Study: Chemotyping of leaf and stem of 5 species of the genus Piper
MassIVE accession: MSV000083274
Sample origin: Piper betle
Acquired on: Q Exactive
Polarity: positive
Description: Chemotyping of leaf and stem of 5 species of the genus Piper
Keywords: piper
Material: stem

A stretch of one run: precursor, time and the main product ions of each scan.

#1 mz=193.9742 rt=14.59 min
Abundant (above 30% of base peak): 130.0170, 135.0443, 152.9476, 170.9588, 170.9736. Less abundant (10-30%): 58.0660, 59.0500, 108.9613, 141.9706, 142.9781. Low abundance (below 10%): 60.0532, 101.0603, 107.9608, 111.9690, 125.9647, 129.9789, 148.0279, 153.0329.

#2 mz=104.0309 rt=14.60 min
Abundant (above 30% of base peak): 58.0660, 87.0447. Less abundant (10-30%): 60.9585, 81.0149, 86.0607, 90.0201. Low abundance (below 10%): 60.0815, 61.0405, 62.0609, 69.0343, 72.0099, 73.0653.

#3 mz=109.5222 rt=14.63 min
Abundant (above 30% of base peak): 87.0047. Less abundant (10-30%): 77.9995. Low abundance (below 10%): 86.0070, 96.0100.

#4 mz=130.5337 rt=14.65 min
Abundant (above 30% of base peak): 87.0047. Less abundant (10-30%): 77.9994, 113.9641. Low abundance (below 10%): 96.0099, 99.0142, 110.0205.

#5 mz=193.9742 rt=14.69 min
Abundant (above 30% of base peak): 59.0500, 108.9614, 130.0170, 135.0445, 141.9708, 152.9483, 170.9586, 170.9734. Less abundant (10-30%): 58.0659, 60.0533, 101.0603, 111.9687, 142.9783. Low abundance (below 10%): 73.0609, 84.9117, 112.0064, 148.0278, 163.8874.

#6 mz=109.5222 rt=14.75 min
Abundant (above 30% of base peak): 87.0047. Less abundant (10-30%): 77.9994. Low abundance (below 10%): 86.0071, 96.0099.

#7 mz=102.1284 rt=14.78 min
Abundant (above 30% of base peak): 56.9656, 79.0185, 88.0238, 102.1283. Less abundant (10-30%): 61.0404, 70.0133, 74.0971. Low abundance (below 10%): 58.0659.

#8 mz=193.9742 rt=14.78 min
Abundant (above 30% of base peak): 59.0500, 108.9616, 130.0168, 135.0442, 152.9474, 170.9587, 170.9735. Less abundant (10-30%): 58.0659, 141.9704, 142.9786. Low abundance (below 10%): 60.0534, 101.0600, 107.9604, 111.9687, 112.0069, 148.0273, 156.9586.

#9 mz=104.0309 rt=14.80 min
Abundant (above 30% of base peak): 58.0660, 87.0447. Less abundant (10-30%): 60.9585, 81.0150, 86.0608. Low abundance (below 10%): 60.0817, 61.0404, 62.0608, 69.0341, 72.0097, 73.0655, 90.0203.

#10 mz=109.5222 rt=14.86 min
Abundant (above 30% of base peak): 87.0047. Less abundant (10-30%): 77.9994. Low abundance (below 10%): 96.0099.

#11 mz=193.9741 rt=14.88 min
Abundant (above 30% of base peak): 59.0500, 108.9616, 130.0172, 135.0442, 141.9704, 142.9784, 152.9479, 170.9589, 170.9735. Less abundant (10-30%): 60.0533, 101.0603. Low abundance (below 10%): 58.0659, 64.0166, 102.0222, 111.9688, 116.0704, 148.0276, 167.1580.

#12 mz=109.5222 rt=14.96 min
Abundant (above 30% of base peak): 87.0047. Less abundant (10-30%): 77.9994. Low abundance (below 10%): 86.0071, 96.0099.

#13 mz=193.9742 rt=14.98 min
Abundant (above 30% of base peak): 59.0500, 108.9616, 130.0170, 135.0444, 152.9473, 170.9588, 170.9734. Less abundant (10-30%): 58.0659, 60.0532, 101.0600, 141.9706, 142.9781. Low abundance (below 10%): 82.9339, 107.9604, 111.9686, 112.0064, 129.9795, 148.0278.

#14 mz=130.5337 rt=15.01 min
Abundant (above 30% of base peak): 87.0047, 113.9641. Less abundant (10-30%): 77.9995. Low abundance (below 10%): 96.0100, 99.0143, 110.0206, 112.9674.

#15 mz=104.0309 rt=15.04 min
Abundant (above 30% of base peak): 58.0660, 87.0448. Less abundant (10-30%): 60.9585, 69.0344, 81.0150, 86.0607. Low abundance (below 10%): 60.0816, 61.0405, 62.0609, 72.0099, 90.0202.

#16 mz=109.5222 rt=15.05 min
Abundant (above 30% of base peak): 87.0047. Less abundant (10-30%): 77.9994. Low abundance (below 10%): 96.0100.

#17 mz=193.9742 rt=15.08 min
Abundant (above 30% of base peak): 59.0499, 108.9614, 130.0172, 135.0443, 170.9588, 170.9735. Less abundant (10-30%): 58.0659, 60.0534, 101.0604, 141.9705, 142.9785, 152.9481. Low abundance (below 10%): 107.9603, 111.9690, 112.0063, 129.9567, 148.0277, 155.9740.

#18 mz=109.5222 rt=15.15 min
Abundant (above 30% of base peak): 87.0047. Less abundant (10-30%): 77.9995. Low abundance (below 10%): 86.0071, 96.0099.

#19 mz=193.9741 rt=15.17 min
Abundant (above 30% of base peak): 59.0500, 108.9613, 130.0171, 135.0444, 142.9781, 152.9471, 170.9586, 170.9734. Less abundant (10-30%): 58.0659, 101.0602, 111.9689, 141.9706. Low abundance (below 10%): 60.0534, 64.0167, 82.9462, 129.9795, 148.0273, 156.9570.

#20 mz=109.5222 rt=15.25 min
Abundant (above 30% of base peak): 87.0047. Less abundant (10-30%): 77.9994. Low abundance (below 10%): 96.0099.

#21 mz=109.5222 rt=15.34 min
Abundant (above 30% of base peak): 87.0047. Less abundant (10-30%): 77.9995. Low abundance (below 10%): 86.0071, 96.0099.

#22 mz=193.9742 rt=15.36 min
Abundant (above 30% of base peak): 59.0500, 108.9617, 130.0172, 135.0444, 142.9784, 170.9586, 170.9734. Less abundant (10-30%): 58.0659, 101.0601, 111.9688, 141.9706, 152.9483. Low abundance (below 10%): 60.0533, 125.9646, 129.9795, 148.0273, 155.9753, 178.9909.

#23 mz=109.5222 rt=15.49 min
Abundant (above 30% of base peak): 87.0047. Less abundant (10-30%): 77.9994. Low abundance (below 10%): 96.0099.

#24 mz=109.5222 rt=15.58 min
Abundant (above 30% of base peak): 87.0047. Less abundant (10-30%): 77.9994. Low abundance (below 10%): 86.0071, 96.0099.

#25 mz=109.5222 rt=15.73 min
Abundant (above 30% of base peak): 87.0047. Less abundant (10-30%): 77.9995. Low abundance (below 10%): 86.0071, 96.0100.

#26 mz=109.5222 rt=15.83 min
Abundant (above 30% of base peak): 87.0047. Less abundant (10-30%): 77.9995. Low abundance (below 10%): 86.0070, 96.0099.

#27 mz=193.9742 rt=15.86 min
Abundant (above 30% of base peak): 59.0500, 108.9614, 130.0169, 135.0440, 170.9590, 170.9733. Less abundant (10-30%): 58.0659, 101.0600, 111.9687, 141.9707, 142.9784, 152.9491. Low abundance (below 10%): 60.0533, 123.9704, 125.9644, 129.9790, 155.9749, 178.9921.

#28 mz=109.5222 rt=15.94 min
Abundant (above 30% of base peak): 87.0047. Less abundant (10-30%): 77.9995. Low abundance (below 10%): 72.9378, 96.0099.

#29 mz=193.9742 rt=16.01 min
Abundant (above 30% of base peak): 59.0501, 108.9615, 130.0172, 135.0444, 170.9588, 170.9735. Less abundant (10-30%): 58.0660, 60.0534, 101.0602, 111.9688, 141.9706, 142.9785, 152.9484. Low abundance (below 10%): 107.9602, 125.9645, 129.9790, 148.0270, 155.9748.

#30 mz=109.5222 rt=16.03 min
Abundant (above 30% of base peak): 87.0047. Less abundant (10-30%): 77.9994. Low abundance (below 10%): 86.0071, 96.0099.

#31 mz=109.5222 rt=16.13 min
Abundant (above 30% of base peak): 87.0046. Less abundant (10-30%): 77.9994. Low abundance (below 10%): 86.0070, 96.0098.

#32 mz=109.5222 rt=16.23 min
Abundant (above 30% of base peak): 87.0047. Less abundant (10-30%): 77.9995. Low abundance (below 10%): 86.0072, 96.0100.

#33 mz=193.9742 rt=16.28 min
Abundant (above 30% of base peak): 59.0499, 130.0171, 135.0444, 170.9585, 170.9733. Less abundant (10-30%): 58.0659, 101.0601, 108.9620, 111.9687, 141.9707, 142.9783, 152.9476, 155.9751. Low abundance (below 10%): 60.0533, 107.9600, 112.0074, 125.9642, 129.9789.

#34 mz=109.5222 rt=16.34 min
Abundant (above 30% of base peak): 87.0047. Less abundant (10-30%): 77.9994. Low abundance (below 10%): 86.0071, 96.0099.

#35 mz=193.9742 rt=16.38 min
Abundant (above 30% of base peak): 59.0499, 108.9616, 130.0168, 135.0441, 142.9778, 152.9470, 170.9585, 170.9734. Less abundant (10-30%): 58.0660, 101.0605, 111.9690, 129.9791, 141.9707. Low abundance (below 10%): 60.0534, 107.9600, 124.9777, 125.9641, 155.9745.

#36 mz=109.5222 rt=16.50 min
Abundant (above 30% of base peak): 87.0047. Less abundant (10-30%): 77.9994. Low abundance (below 10%): 86.0071, 96.0099.

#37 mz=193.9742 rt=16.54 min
Abundant (above 30% of base peak): 59.0500, 108.9616, 130.0168, 135.0441, 141.9708, 152.9471, 170.9591, 170.9734. Less abundant (10-30%): 58.0660, 60.0533, 142.9784. Low abundance (below 10%): 76.0671, 101.0603, 107.9602, 111.9685, 148.0279, 155.9744, 161.0192.

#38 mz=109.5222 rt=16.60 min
Abundant (above 30% of base peak): 87.0047. Less abundant (10-30%): 77.9995. Low abundance (below 10%): 86.0071, 96.0099.

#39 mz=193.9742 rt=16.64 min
Abundant (above 30% of base peak): 59.0501, 108.9616, 130.0171, 135.0443, 170.9589, 170.9734. Less abundant (10-30%): 101.0603, 111.9688, 125.9645, 141.9707, 142.9788, 152.9483. Low abundance (below 10%): 58.0659, 60.0534, 107.9605, 152.9630, 155.9749, 178.9909.

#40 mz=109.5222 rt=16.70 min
Abundant (above 30% of base peak): 87.0047. Less abundant (10-30%): 77.9995, 96.0099. Low abundance (below 10%): 86.0071.

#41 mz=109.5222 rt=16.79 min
Abundant (above 30% of base peak): 87.0047. Less abundant (10-30%): 77.9995. Low abundance (below 10%): 86.0071, 96.0100.

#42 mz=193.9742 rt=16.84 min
Abundant (above 30% of base peak): 59.0500, 108.9616, 130.0172, 135.0446, 152.9476, 170.9591, 170.9735. Less abundant (10-30%): 58.0660, 101.0602, 141.9705, 142.9783. Low abundance (below 10%): 60.0533, 107.9605, 111.9688, 125.9648, 148.0278, 155.9751, 178.9907.

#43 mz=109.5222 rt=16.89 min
Abundant (above 30% of base peak): 87.0047. Less abundant (10-30%): 96.0099. Low abundance (below 10%): 77.9994, 86.0071.

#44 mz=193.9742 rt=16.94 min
Abundant (above 30% of base peak): 59.0500, 108.9616, 130.0172, 135.0442, 152.9479, 170.9586, 170.9734. Less abundant (10-30%): 58.0660, 60.0533, 101.0602, 111.9688, 141.9704, 142.9786. Low abundance (below 10%): 129.9794, 143.9749, 153.0331, 155.9742, 178.9904.

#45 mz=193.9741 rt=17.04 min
Abundant (above 30% of base peak): 59.0500, 108.9615, 130.0168, 135.0440, 152.9472, 170.9585, 170.9733. Less abundant (10-30%): 58.0659, 101.0602, 141.9706, 142.9786. Low abundance (below 10%): 60.0533, 111.9687, 125.9641, 129.9794, 148.0280, 177.1136, 182.9371.

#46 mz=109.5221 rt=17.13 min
Abundant (above 30% of base peak): 87.0046. Less abundant (10-30%): 77.9994. Low abundance (below 10%): 96.0098.

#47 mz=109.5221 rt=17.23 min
Abundant (above 30% of base peak): 87.0047. Less abundant (10-30%): 77.9994. Low abundance (below 10%): 86.0071, 96.0099.

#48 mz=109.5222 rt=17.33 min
Abundant (above 30% of base peak): 87.0047. Less abundant (10-30%): 77.9994. Low abundance (below 10%): 86.0070, 96.0099.

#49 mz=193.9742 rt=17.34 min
Abundant (above 30% of base peak): 59.0499, 130.0169, 135.0443, 152.9475, 170.9590, 170.9734. Less abundant (10-30%): 58.0660, 60.0534, 101.0600, 108.9618, 111.9690, 141.9707, 142.9784. Low abundance (below 10%): 107.9602, 123.9710, 125.9644, 129.9791, 148.0271.

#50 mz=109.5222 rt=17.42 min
Abundant (above 30% of base peak): 87.0047. Less abundant (10-30%): 77.9994. Low abundance (below 10%): 86.0071, 96.0099.

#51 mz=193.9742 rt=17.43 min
Abundant (above 30% of base peak): 59.0499, 108.9611, 130.0167, 135.0441, 141.9710, 142.9783, 152.9481, 170.9583, 170.9732. Less abundant (10-30%): 58.0660, 60.0533, 101.0600. Low abundance (below 10%): 111.9688, 118.9547, 129.9781, 148.0274, 152.9626, 156.9576.

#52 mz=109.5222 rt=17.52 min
Abundant (above 30% of base peak): 87.0047. Less abundant (10-30%): 77.9994. Low abundance (below 10%): 86.0071, 96.0099.

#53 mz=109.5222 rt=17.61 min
Abundant (above 30% of base peak): 87.0047. Less abundant (10-30%): 77.9995. Low abundance (below 10%): 86.0069, 96.0099.

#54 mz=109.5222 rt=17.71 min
Abundant (above 30% of base peak): 87.0047. Less abundant (10-30%): 77.9995. Low abundance (below 10%): 96.0099.

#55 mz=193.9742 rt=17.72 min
Abundant (above 30% of base peak): 108.9613, 130.0170, 135.0445, 170.9587, 170.9735. Less abundant (10-30%): 58.0660, 59.0500, 60.0533, 101.0603, 111.9688, 141.9703, 142.9783, 152.9482. Low abundance (below 10%): 82.9341, 108.9551, 112.0067, 125.9638, 148.0271.

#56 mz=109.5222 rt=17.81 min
Abundant (above 30% of base peak): 87.0047. Less abundant (10-30%): 77.9995. Low abundance (below 10%): 86.0072, 96.0100.

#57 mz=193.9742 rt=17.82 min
Abundant (above 30% of base peak): 59.0500, 108.9616, 130.0168, 135.0444, 141.9702, 152.9479, 170.9587, 170.9734. Less abundant (10-30%): 58.0660, 101.0604, 111.9689, 142.9785, 179.0699. Low abundance (below 10%): 60.0533, 129.9790, 147.0445, 148.0271, 177.0918.

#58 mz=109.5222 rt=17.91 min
Abundant (above 30% of base peak): 87.0047. Less abundant (10-30%): 77.9995. Low abundance (below 10%): 96.0099.

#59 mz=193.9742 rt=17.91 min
Abundant (above 30% of base peak): 59.0500, 130.0170, 135.0443, 141.9705, 142.9780, 152.9474, 170.9587, 170.9733. Less abundant (10-30%): 58.0659, 60.0533, 101.0601, 108.9614. Low abundance (below 10%): 111.9688, 112.0068, 125.9642, 129.9790, 148.0270, 176.1066.

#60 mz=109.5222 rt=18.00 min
Abundant (above 30% of base peak): 87.0047. Less abundant (10-30%): 77.9995, 96.0099. Low abundance (below 10%): 86.0070.

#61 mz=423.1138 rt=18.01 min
Abundant (above 30% of base peak): 352.0397, 367.0633, 382.0866, 385.0740, 400.0974. Less abundant (10-30%): 264.0083, 370.0503, 381.9454, 423.1144. Low abundance (below 10%): 107.0496, 236.0140, 393.0667, 399.9509, 408.0909.

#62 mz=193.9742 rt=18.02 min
Abundant (above 30% of base peak): 59.0499, 60.0533, 108.9615, 130.0169, 135.0444, 142.9785, 152.9479, 170.9584, 170.9733. Less abundant (10-30%): 58.0659, 101.0602, 111.9687, 129.9791, 141.9699. Low abundance (below 10%): 107.9602, 124.9679, 125.9646, 148.0279.

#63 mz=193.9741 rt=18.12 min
Abundant (above 30% of base peak): 59.0499, 108.9615, 130.0168, 135.0442, 142.9781, 170.9587, 170.9732. Less abundant (10-30%): 58.0660, 60.0533, 101.0601, 111.9687, 141.9704, 152.9483. Low abundance (below 10%): 107.9596, 125.9643, 129.9567, 148.0275, 155.9744.

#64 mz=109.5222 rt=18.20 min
Abundant (above 30% of base peak): 87.0047. Less abundant (10-30%): 77.9994. Low abundance (below 10%): 96.0099.

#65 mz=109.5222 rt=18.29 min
Abundant (above 30% of base peak): 87.0047. Low abundance (below 10%): 72.9378, 77.9994, 86.0071, 96.0099.

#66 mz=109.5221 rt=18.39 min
Abundant (above 30% of base peak): 87.0047. Less abundant (10-30%): 77.9994. Low abundance (below 10%): 96.0099.

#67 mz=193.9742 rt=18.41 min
Abundant (above 30% of base peak): 59.0500, 130.0170, 135.0443, 170.9591, 170.9733. Less abundant (10-30%): 58.0660, 60.0533, 108.9616, 111.9688, 129.9791, 141.9707, 142.9788, 152.9477. Low abundance (below 10%): 64.0165, 101.0603, 107.9603, 124.9779, 148.0272.

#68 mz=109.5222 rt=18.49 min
Abundant (above 30% of base peak): 87.0047. Less abundant (10-30%): 77.9994, 96.0100. Low abundance (below 10%): 86.0071.

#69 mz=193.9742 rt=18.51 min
Abundant (above 30% of base peak): 59.0501, 108.9616, 130.0172, 135.0441, 152.9471, 170.9590, 170.9734. Less abundant (10-30%): 58.0659, 60.0534, 101.0601, 111.9688, 141.9702, 142.9782. Low abundance (below 10%): 64.0165, 82.9339, 112.0066, 125.9648, 148.0276.

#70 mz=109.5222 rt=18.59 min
Abundant (above 30% of base peak): 87.0047. Less abundant (10-30%): 77.9994. Low abundance (below 10%): 86.0071, 96.0099.

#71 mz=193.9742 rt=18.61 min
Abundant (above 30% of base peak): 59.0500, 108.9615, 130.0170, 135.0441, 141.9708, 152.9477, 170.9584, 170.9733. Less abundant (10-30%): 58.0660, 60.0533, 101.0602, 111.9686, 142.9783. Low abundance (below 10%): 107.9602, 112.0067, 129.9791, 148.0277, 193.9736.

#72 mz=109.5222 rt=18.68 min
Abundant (above 30% of base peak): 87.0047. Less abundant (10-30%): 77.9995. Low abundance (below 10%): 86.0070, 96.0100.

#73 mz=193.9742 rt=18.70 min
Abundant (above 30% of base peak): 59.0500, 130.0173, 135.0444, 152.9475, 170.9590, 170.9736. Less abundant (10-30%): 58.0659, 60.0533, 101.0602, 108.9613, 111.9692, 141.9706, 142.9784. Low abundance (below 10%): 125.9643, 129.9794, 148.0276, 151.9502, 155.9751.

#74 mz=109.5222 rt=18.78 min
Abundant (above 30% of base peak): 87.0047. Less abundant (10-30%): 77.9995. Low abundance (below 10%): 86.0070, 96.0099.
